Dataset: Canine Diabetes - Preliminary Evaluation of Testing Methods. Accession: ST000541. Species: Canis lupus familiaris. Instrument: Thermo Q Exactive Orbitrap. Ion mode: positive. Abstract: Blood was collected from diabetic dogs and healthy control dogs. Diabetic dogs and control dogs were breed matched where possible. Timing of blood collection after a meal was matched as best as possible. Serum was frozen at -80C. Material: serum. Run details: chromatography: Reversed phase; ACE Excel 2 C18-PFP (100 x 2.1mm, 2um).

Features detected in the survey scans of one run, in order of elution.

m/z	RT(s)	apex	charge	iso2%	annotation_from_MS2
189.0647	521	1.8e6	1	-
139.0517	521	1.3e6	-	-
163.1325	526	1.4e7	1	1
185.1144	526	1.2e7	1	1
208.0963	526	2.0e6	1	-
180.1590	526	1.6e6	1	-
107.0701	526	1.5e6	1	-
142.0699	526	1.1e6	-	-
89.5067	528	1.4e6	-	-
233.0915	532	1.6e6	-	-
89.5067	533	1.2e6	-	-
239.0883	535	1.9e6	1	-
89.5067	539	1.4e6	-	-
167.0125	543	5.6e6	1	1
178.0859	543	6.9e7	1	1	C10H12NO2+
132.0806	543	2.0e7	1	-
134.0961	543	1.3e6	1	-
133.0884	543	1.1e6	1	-
89.5066	544	1.3e6	-	-
202.1222	544	1.1e6	1	-
247.1069	552	1.3e6	-	-
352.1645	552	3.0e6	1	-
155.0594	553	1.8e6	2	-
206.0807	554	1.5e6	1	-
89.5066	557	1.3e6	-	-
171.1488	559	3.0e6	1	-
183.0778	559	1.3e6	-	-
191.1273	561	3.1e6	1	4
213.1092	561	2.8e6	1	1
101.0599	561	1.3e6	-	-
89.5066	562	1.3e6	-	-
89.5066	569	1.3e6	-	-
273.1379	574	1.0e6	1	-
200.0701	575	6.1e6	1	-
214.0857	575	1.7e6	1	-
102.0338	578	6.3e7	-	-
110.0200	578	1.1e7	-	-
81.5204	578	1.0e7	-	-
102.5352	578	5.4e6	-	-
89.5067	578	1.6e6	-	-
104.0301	578	1.5e6	-	-
233.0778	585	1.3e6	1	-
176.0702	591	1.7e6	1	-
89.5066	593	1.4e6	-	-
190.1222	594	1.2e6	1	-	C12H16NO+
516.2982	600	1.6e6	1	8
533.3246	600	1.4e6	1	7
498.2876	600	1.3e6	1	7
182.0809	601	8.3e7	1	1	C9H12NO3+
83.0604	601	1.2e7	1	-
173.5389	601	1.1e7	2	-
226.0704	601	8.2e6	1	1
165.0544	601	6.6e6	1	-
136.0755	601	5.6e6	1	-	C8H10NO+
180.0653	601	3.0e6	1	-
153.0256	601	2.9e6	2	-
151.5440	601	1.6e6	2	-
162.0309	601	1.6e6	2	-
245.0439	601	1.6e6	-	-
94.0451	603	1.7e6	1	-
89.5066	605	1.3e6	-	-
89.5067	613	1.3e6	-	-
335.2208	620	2.4e6	1	-
353.2314	620	2.1e6	1	-
216.6060	620	1.6e6	2	-
89.5066	623	1.2e6	-	-
89.5066	628	1.1e6	-	-
89.5066	632	1.1e6	-	-
244.1901	633	2.8e6	1	-
226.1795	633	1.1e6	-	-
190.0858	634	1.2e6	-	-
427.2657	635	1.4e6	1	-
227.1636	637	1.1e6	1	-	C13H23O3+
218.1535	644	1.1e6	1	-
246.2421	651	1.4e6	1	-
130.0861	652	1.4e7	1	-
132.1017	652	8.7e6	1	-
176.0914	652	6.0e6	1	-	C7H14NO4+
147.0676	652	2.2e6	-	-
126.5545	652	1.9e6	-	-
158.0809	652	1.1e6	-	-	C7H12NO3+
135.5597	652	1.1e6	-	-
331.2469	657	3.5e6	1	-
295.2260	657	1.6e6	1	-
140.0679	657	1.5e6	-	-
226.1270	657	1.2e6	2	-
122.5470	659	7.4e6	-	-
331.2469	664	6.5e6	1	3
353.2290	664	1.5e6	1	-
226.1270	664	1.4e6	2	-
427.2657	664	1.1e6	1	4
163.1114	667	6.2e6	1	-	C11H15O+
228.1952	679	1.1e7	1	1	C13H26NO2+
250.1770	679	8.6e6	1	1
158.1537	679	1.6e6	1	-
90.5067	682	1.0e6	-	-
261.1379	683	1.7e6	1	-	C18H17N2+
165.5415	685	5.8e6	2	-
145.0282	685	1.8e6	-	-
143.5466	685	1.2e6	-	-
166.0859	685	5.3e7	1	-	C9H12NO2+
120.0806	685	7.9e6	1	-	C8H10N+
210.0755	685	4.3e6	1	-
164.0703	685	1.9e6	-	-
279.0925	686	3.3e6	1	-
249.0862	687	2.4e7	1	1
205.0967	687	2.0e7	1	1
188.0701	687	6.0e6	1	-
185.0468	687	2.5e6	2	-
305.1486	687	2.0e6	1	-
164.5336	687	1.6e6	2	-
279.1583	691	1.3e6	1	-	C16H23O4+
306.2630	696	8.9e6	1	2	C16H36NO4+
289.2365	696	1.2e6	1	-
145.1220	696	1.1e6	1	-
331.2469	699	4.5e6	1	3	C18H35O5+
140.0679	699	1.4e6	1	-
353.2290	699	1.1e6	1	-
205.6139	699	1.0e6	2	-
348.2008	700	1.4e6	1	-
309.1299	708	3.1e6	1	-
304.1746	708	1.8e6	1	-
113.0594	708	1.2e6	-	-
274.2733	723	5.8e6	1	-
311.1844	730	1.8e6	1	-
89.5067	734	1.1e6	-	-
393.2850	751	1.1e7	1	3
376.2584	751	7.1e6	1	3	C21H34N3O3+
398.2404	751	6.4e6	1	3
421.3164	751	1.6e6	1	-
407.3008	751	1.1e6	1	-
89.5066	753	1.0e6	-	-
179.1063	756	1.2e6	1	-	C11H15O2+
89.5066	757	1.1e6	-	-
295.1896	765	5.6e6	1	-
89.5066	765	1.2e6	-	-
263.1999	769	2.9e6	1	-
299.2572	777	1.7e6	1	-	9,10-Dihydroxystearic acid, C18H36O4 [M+H-H2O]+
140.0679	777	1.4e6	-	-
520.3389	778	1.3e6	1	-	LPC 18:2, C26H50NO7P [M+H]+
544.3386	779	1.2e6	1	-	LPC 20:4, C28H50NO7P [M+H]+
81.5204	783	2.4e6	-	-
520.3388	787	6.9e6	1	5	LPC 18:2, C26H50NO7P [M+H]+
544.3387	787	4.2e6	1	7
183.0801	791	2.2e6	1	-
111.5217	795	3.5e6	-	-
89.5066	800	1.3e6	-	-
195.1011	803	1.2e7	1	1
81.5204	809	1.6e6	-	-
308.2786	813	1.0e6	1	-	C16H38NO4+
496.3387	813	7.6e6	1	5	LPC 16:0, C24H50NO7P [M+H]+
399.2495	815	7.4e6	1	3	C18H39O7P [M+H]+
421.2315	815	2.6e6	1	3
89.5066	818	1.1e6	-	-
111.5218	819	3.7e6	-	-
522.3545	824	4.3e6	1	5	LPC 18:1, C26H52NO7P [M+H]+
89.5066	824	1.1e6	-	-
111.5218	828	3.8e6	-	-
89.5066	831	1.1e6	-	-
109.5218	844	5.1e6	-	-
111.5218	844	4.2e6	-	-
91.5044	844	1.7e6	-	-
98.0136	844	1.2e6	-	-
85.0760	850	1.3e6	-	-
111.5217	851	4.3e6	-	-
221.1167	851	2.3e6	1	-
294.2056	851	1.6e6	1	-	C17H28NO3+
277.1792	851	1.1e6	1	-
235.1687	852	2.2e6	1	-
111.5218	858	4.3e6	-	-
524.3701	867	1.4e6	1	-	LPC 18:0, C26H54NO7P [M+H]+
524.3700	879	1.2e7	1	6	LPC 18:0, C26H54NO7P [M+H]+
279.1583	883	3.3e6	1	-
149.0230	883	1.4e6	1	-
330.3356	886	2.7e6	1	3	C20H44NO2+
394.3517	890	1.1e6	1	4	C21H48NO5+
85.0760	893	1.8e6	-	-
350.3254	896	1.1e6	1	-
242.2836	898	2.5e8	1	1	C16H36N+
83.0603	899	2.5e7	1	-
85.0760	913	2.1e6	-	-
85.0760	928	2.0e6	1	-
810.5992	929	1.2e7	1	-	PC 38:4, C46H84NO8P [M+H]+
434.2289	936	3.4e6	-	-
812.6079	945	2.2e6	-	-
111.5217	949	4.9e6	-	-
91.5044	949	1.9e6	-	-
85.0760	950	2.7e6	1	-
110.0715	950	1.2e6	1	-
113.0706	950	1.1e6	1	-
369.3506	951	3.5e6	-	-	C27H45+
370.3539	956	1.0e6	1	-
90.5067	971	5.3e6	-	-
112.5192	971	2.3e6	-	-
91.5044	971	2.1e6	-	-
337.1661	973	1.7e6	1	37
832.5812	973	1.4e6	1	-
808.5813	973	1.3e6	1	-
85.0760	974	2.5e6	1	-
111.5218	975	5.0e6	-	-
